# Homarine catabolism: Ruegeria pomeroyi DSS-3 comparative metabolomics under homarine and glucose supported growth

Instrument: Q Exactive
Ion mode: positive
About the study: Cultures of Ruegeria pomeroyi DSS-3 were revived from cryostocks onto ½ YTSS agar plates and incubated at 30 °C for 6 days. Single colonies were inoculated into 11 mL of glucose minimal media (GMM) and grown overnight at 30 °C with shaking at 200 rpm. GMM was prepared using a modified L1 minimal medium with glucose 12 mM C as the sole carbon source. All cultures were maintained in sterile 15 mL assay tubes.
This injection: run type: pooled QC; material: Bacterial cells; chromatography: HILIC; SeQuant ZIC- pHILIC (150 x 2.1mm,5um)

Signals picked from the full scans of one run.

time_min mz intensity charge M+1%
0.14 134.0714 4.5e4 - -
0.14 141.0771 4.4e4 - -
0.14 260.1504 4.4e4 - -
0.14 155.0928 4.1e4 - -
0.14 271.2265 4.0e4 - -
0.14 143.1179 3.9e4 - -
0.14 169.0721 3.6e4 - -
0.14 158.0925 3.4e4 - -
0.14 154.0862 3.4e4 - -
0.14 228.1232 3.1e4 - -
0.14 372.3473 3.0e4 - -
0.14 358.2951 2.9e4 - -
0.14 144.1020 2.8e4 - -
0.14 165.0772 2.5e4 - -
0.14 176.0921 2.3e4 - -
0.14 198.1125 2.0e4 - -
0.15 129.0660 1.6e5 - -
0.15 88.0511 1.5e5 - -
0.15 102.0666 1.4e5 - -
0.15 259.1475 1.1e5 - -
0.15 177.0547 8.5e4 - -
0.15 130.0612 8.4e4 - -
0.15 340.2677 8.0e4 - -
0.15 130.0864 4.7e4 - -
0.15 112.0760 4.2e4 - -
0.15 76.0764 4.1e4 - -
0.15 195.0879 4.0e4 - -
0.15 268.1544 2.7e4 - -
0.17 257.1531 6.2e4 - -
0.17 279.1590 2.4e4 - -
0.18 117.1138 1.7e4 - -
0.20 520.3552 9.1e4 1 39
0.20 428.2755 4.8e4 1 32
0.20 270.1481 2.7e4 - -
0.20 262.1438 1.7e4 - -
0.22 273.2536 3.3e4 - -
0.22 286.2123 2.9e4 - -
0.22 162.1277 2.0e4 - -
0.22 533.3498 1.7e4 - -
0.23 91.0507 2.0e5 - -
0.23 136.0216 1.2e5 - -
0.23 296.0453 6.6e4 - -
0.23 60.0582 6.2e4 - -
0.23 170.1176 5.0e4 - -
0.23 358.2334 2.7e4 - -
0.25 436.3421 3.5e4 - -
0.25 208.1697 2.7e4 - -
0.27 65.0267 1.9e4 - -
0.29 94.0656 1.6e5 - -
0.29 105.0450 4.2e4 - -
0.29 179.0637 2.2e4 - -
0.29 341.1034 1.6e4 - -
0.30 136.0758 5.8e4 - -
0.30 81.0534 3.2e4 - -
0.33 70.0658 1.2e5 - -
0.35 108.0811 6.5e4 - -
0.35 358.2011 2.2e4 - -
0.37 184.8889 1.7e4 - -
0.39 145.9856 1.7e4 - -
0.40 144.9274 5.8e4 - -
0.40 127.0731 4.7e4 - -
0.40 89.1079 3.3e4 - -
0.40 708.5108 2.5e4 - -
0.45 198.1279 3.0e4 - -
0.48 244.2635 2.7e4 - -
0.50 144.9275 5.6e4 - -
0.50 127.0728 4.4e4 - -
0.52 138.0913 7.4e4 - -
0.54 95.0245 1.4e5 - -
0.54 192.1383 1.6e4 - -
0.58 62.9825 5.1e4 - -
0.58 137.0822 2.8e4 - -
0.62 151.1230 1.7e4 - -
0.63 88.1126 3.2e4 - -
0.67 107.9672 2.3e4 - -
0.67 217.1071 1.6e4 - -
0.68 234.1852 2.3e4 - -
0.68 133.0633 2.3e4 - -
0.68 538.1632 1.6e4 - -
0.70 493.3269 2.0e4 - -
0.71 128.9536 1.2e5 - -
0.71 84.0580 1.9e4 - -
0.76 87.0922 1.4e5 - -
0.76 139.0971 3.2e4 - -
0.78 70.0658 1.1e5 - -
0.78 122.0715 1.0e5 - -
0.78 96.0561 3.4e4 - -
0.78 104.0373 2.6e4 - -
0.78 186.1853 1.6e4 - -
0.80 140.0818 2.1e5 - -
0.80 124.0871 1.8e5 - -
0.80 85.0766 1.8e5 - -
0.80 128.0820 1.5e5 - -
0.80 89.0715 1.5e5 - -
0.80 91.0507 1.5e5 - -
0.80 137.0822 1.3e5 - -
0.80 117.0661 1.3e5 - -
0.80 139.0979 1.1e5 - -
0.80 154.0975 1.0e5 - -
0.80 151.0975 1.0e5 - -
0.80 127.0867 1.0e5 - -
0.80 115.0869 1.0e5 - -
0.80 169.1084 9.6e4 - -
0.80 116.0821 9.4e4 - -
0.80 146.0924 9.0e4 - -
0.80 155.0927 8.9e4 - -
0.80 84.0562 8.7e4 - -
0.80 142.0976 8.6e4 - -
0.80 145.0972 8.2e4 - -
0.80 131.0816 7.9e4 - -
0.80 136.0870 7.0e4 - -
0.80 112.0621 6.9e4 - -
0.80 141.0770 6.6e4 - -
0.80 167.0928 6.6e4 - -
0.80 170.0925 6.3e4 - -
0.80 152.0819 5.9e4 - -
0.80 164.0931 5.5e4 - -
0.80 156.0768 5.2e4 - -
0.80 163.0978 4.7e4 - -
0.80 149.0822 4.7e4 - -
0.80 144.0768 4.3e4 - -
0.80 166.0975 4.1e4 - -
0.80 100.0874 4.1e4 - -
0.80 99.0670 4.0e4 - -
0.80 138.1027 3.9e4 - -
0.80 150.1026 3.6e4 - -
0.80 123.0667 3.6e4 - -
0.80 71.0611 3.6e4 - -
0.80 142.0611 3.3e4 - -
0.80 156.1132 3.3e4 - -
0.80 129.1024 3.2e4 - -
0.80 120.0559 3.0e4 - -
0.80 168.1132 3.0e4 - -
0.80 148.0869 2.6e4 - -
0.80 176.0929 2.4e4 - -
0.80 86.0719 2.1e4 - -
0.80 108.0560 1.9e4 - -
0.80 119.0836 1.8e4 - -
0.80 170.1288 1.7e4 - -
0.84 212.0743 2.9e4 - -
0.84 133.0635 2.7e4 - -
0.88 148.1120 3.3e4 - -
0.88 610.1834 1.6e4 - -
0.89 95.0245 1.4e5 - -
0.89 277.0949 1.6e4 - -
0.91 73.0403 1.3e5 - -
0.91 275.1752 1.8e4 - -
0.94 134.0965 2.4e4 - -
0.97 256.1655 2.8e4 - -
0.97 107.0706 2.2e4 - -
0.97 228.2322 1.9e4 - -
0.99 243.2067 2.4e4 - -
0.99 445.1648 2.0e4 - -
0.99 168.1231 1.6e4 - -
1.00 133.0761 2.4e4 - -
1.00 392.2875 2.3e4 - -
1.05 140.0818 1.3e5 - -
1.05 137.0822 8.1e4 - -
1.05 154.0976 4.0e4 - -
1.05 141.0766 3.3e4 - -
1.05 169.1084 2.3e4 - -
1.05 163.0754 2.1e4 - -
1.07 316.1882 3.4e4 - -
1.07 158.1540 2.4e4 - -
1.07 193.0949 2.0e4 - -
1.07 475.2970 1.9e4 - -
1.07 311.2328 1.7e4 - -
1.08 240.1423 6.3e4 - -
1.08 220.1332 6.0e4 - -
1.08 115.0950 2.1e4 - -
1.08 78.9563 2.0e4 - -
1.12 261.1210 6.5e4 - -
1.12 290.2688 3.6e4 - -
1.12 336.3259 3.2e4 - -
1.12 226.1801 2.4e4 - -
1.15 133.0636 1.9e4 - -
1.15 189.1386 1.7e4 - -
1.17 161.0961 4.6e4 - -
1.18 426.2154 1.0e5 - -
1.18 792.5738 7.5e4 1 60
1.18 198.1489 3.8e4 - -
1.20 241.1546 1.0e5 - -
1.20 127.0728 6.4e4 - -
1.20 226.1591 5.9e4 - -
1.21 426.2326 6.5e4 - -
1.21 226.8908 5.5e4 - -
1.21 888.4424 5.5e4 - -
1.23 790.5882 1.7e5 1 57
1.23 542.3895 1.6e5 - -
1.23 694.3277 1.5e5 - -
1.23 252.1660 1.3e5 - -
1.23 453.2378 1.2e5 - -
1.23 600.4304 9.6e4 - -
1.23 433.3315 7.2e4 - -
1.23 106.0529 6.7e4 - -
1.24 698.3590 1.8e5 1 41
1.24 482.3329 1.7e5 - -
1.24 541.2905 1.2e5 - -
1.24 700.3751 1.0e5 - -
1.24 586.4150 9.6e4 - -
